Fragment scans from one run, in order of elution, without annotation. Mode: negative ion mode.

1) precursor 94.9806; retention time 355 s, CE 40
strong (>30%): 76.9701 94.9807
medium (5-30%): 89.0690

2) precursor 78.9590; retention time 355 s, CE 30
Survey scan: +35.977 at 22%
strong (>30%): 78.9591
weak (<5%): 69.1431 74.2990 77.3113

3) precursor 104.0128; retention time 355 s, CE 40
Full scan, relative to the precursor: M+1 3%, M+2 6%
strong (>30%): 104.0129
medium (5-30%): 53.7292

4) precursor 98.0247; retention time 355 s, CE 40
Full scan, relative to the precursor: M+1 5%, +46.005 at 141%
strong (>30%): 98.0247
medium (5-30%): 52.4729 57.3712 73.2688

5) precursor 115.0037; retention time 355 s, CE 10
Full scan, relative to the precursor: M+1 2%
strong (>30%): 71.0140

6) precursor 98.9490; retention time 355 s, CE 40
strong (>30%): 59.0139 98.9492
weak (<5%): 55.9993

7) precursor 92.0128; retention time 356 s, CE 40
strong (>30%): 65.0147 66.0099
medium (5-30%): 59.0904

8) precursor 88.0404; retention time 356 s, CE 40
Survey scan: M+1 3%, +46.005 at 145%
strong (>30%): 88.0405
weak (<5%): 50.1474 51.3919

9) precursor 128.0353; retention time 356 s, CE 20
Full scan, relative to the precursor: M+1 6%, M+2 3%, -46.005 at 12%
strong (>30%): 128.0354
weak (<5%): 127.8972 128.0706

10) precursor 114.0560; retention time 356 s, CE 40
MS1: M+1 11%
strong (>30%): 114.0563
medium (5-30%): 58.9821 66.7142

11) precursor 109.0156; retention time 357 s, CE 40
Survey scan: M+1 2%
strong (>30%): 109.0156
medium (5-30%): 56.1252 66.0101

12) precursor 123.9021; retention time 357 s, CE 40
strong (>30%): 123.9022
medium (5-30%): 124.0064 124.0404

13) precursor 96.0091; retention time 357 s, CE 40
strong (>30%): 96.0203
medium (5-30%): 96.0091

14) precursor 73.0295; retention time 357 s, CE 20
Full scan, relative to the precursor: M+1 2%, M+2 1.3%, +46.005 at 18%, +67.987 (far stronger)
strong (>30%): 58.1247

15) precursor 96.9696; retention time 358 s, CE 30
strong (>30%): 78.9591 96.9697

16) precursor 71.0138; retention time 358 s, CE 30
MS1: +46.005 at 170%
strong (>30%): 71.0137
medium (5-30%): 65.7414

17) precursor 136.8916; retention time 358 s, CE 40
strong (>30%): 136.8918
medium (5-30%): 63.8752 93.0354

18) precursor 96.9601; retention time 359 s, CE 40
strong (>30%): 78.9592 96.9604

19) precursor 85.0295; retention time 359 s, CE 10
strong (>30%): 57.9935 85.0294

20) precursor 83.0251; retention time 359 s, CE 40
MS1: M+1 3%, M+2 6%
strong (>30%): 83.0253
weak (<5%): 68.0018

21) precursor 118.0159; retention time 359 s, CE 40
strong (>30%): 118.0160
medium (5-30%): 66.0101 90.0098 100.9261

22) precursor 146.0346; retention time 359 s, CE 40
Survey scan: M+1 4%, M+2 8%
strong (>30%): 61.9885
medium (5-30%): 66.0099 146.0361
weak (<5%): 92.0129 118.0161 119.0241

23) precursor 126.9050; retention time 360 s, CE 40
strong (>30%): 126.9050
weak (<5%): 55.4414 59.0138

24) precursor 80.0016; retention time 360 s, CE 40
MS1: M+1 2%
strong (>30%): 80.0017
weak (<5%): 79.5451 79.9574

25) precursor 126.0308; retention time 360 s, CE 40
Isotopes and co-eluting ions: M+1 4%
strong (>30%): 126.0306
medium (5-30%): 55.5430 61.3452 106.4321

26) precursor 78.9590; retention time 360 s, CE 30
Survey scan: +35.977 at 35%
strong (>30%): 78.9190 78.9592
medium (5-30%): 79.0174

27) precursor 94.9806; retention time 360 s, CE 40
strong (>30%): 76.9700 94.9807

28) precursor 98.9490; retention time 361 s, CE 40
strong (>30%): 59.0139 98.9491
medium (5-30%): 84.9737
weak (<5%): 50.0224

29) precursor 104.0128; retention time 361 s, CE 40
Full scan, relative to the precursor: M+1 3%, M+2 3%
strong (>30%): 104.0131
medium (5-30%): 53.4149 69.3871 89.0460 89.6074

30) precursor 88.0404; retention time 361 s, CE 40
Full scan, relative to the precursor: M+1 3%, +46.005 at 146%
strong (>30%): 88.0404
weak (<5%): 51.8787 64.3411

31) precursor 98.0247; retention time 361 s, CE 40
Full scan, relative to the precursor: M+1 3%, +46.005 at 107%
strong (>30%): 98.0245
medium (5-30%): 59.0137 82.8877

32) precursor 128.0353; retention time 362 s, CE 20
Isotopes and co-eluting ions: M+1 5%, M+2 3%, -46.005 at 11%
strong (>30%): 128.0354
weak (<5%): 66.4958

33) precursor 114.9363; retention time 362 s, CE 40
strong (>30%): 114.9350
medium (5-30%): 71.0141 97.9314 102.1032

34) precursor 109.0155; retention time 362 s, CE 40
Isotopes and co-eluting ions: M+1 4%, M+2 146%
strong (>30%): 109.0157
medium (5-30%): 53.1584 66.0099

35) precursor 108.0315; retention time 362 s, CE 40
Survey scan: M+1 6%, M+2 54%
strong (>30%): 66.0099 108.0314
medium (5-30%): 52.0642

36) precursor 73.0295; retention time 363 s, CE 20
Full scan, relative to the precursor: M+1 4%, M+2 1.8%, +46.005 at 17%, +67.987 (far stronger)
strong (>30%): 64.6968 68.0214

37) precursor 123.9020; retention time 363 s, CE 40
strong (>30%): 123.9023
medium (5-30%): 79.9575

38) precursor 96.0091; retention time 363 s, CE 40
strong (>30%): 96.0092
medium (5-30%): 75.8290 78.9588

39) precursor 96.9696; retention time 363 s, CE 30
strong (>30%): 78.9591 96.9697
medium (5-30%): 55.0815

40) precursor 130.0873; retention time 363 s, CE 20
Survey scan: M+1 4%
strong (>30%): 130.0875
medium (5-30%): 61.9884

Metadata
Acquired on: Thermo Orbitrap Exploris 120
Run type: pooled QC
Method: QC scan range m/z 70-160
Sample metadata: material: Colon; chromatography: HILIC; Atlantis Premier BEH Z-HILIC Column (2.1 × 100 mm, 1.7 μm)
Study: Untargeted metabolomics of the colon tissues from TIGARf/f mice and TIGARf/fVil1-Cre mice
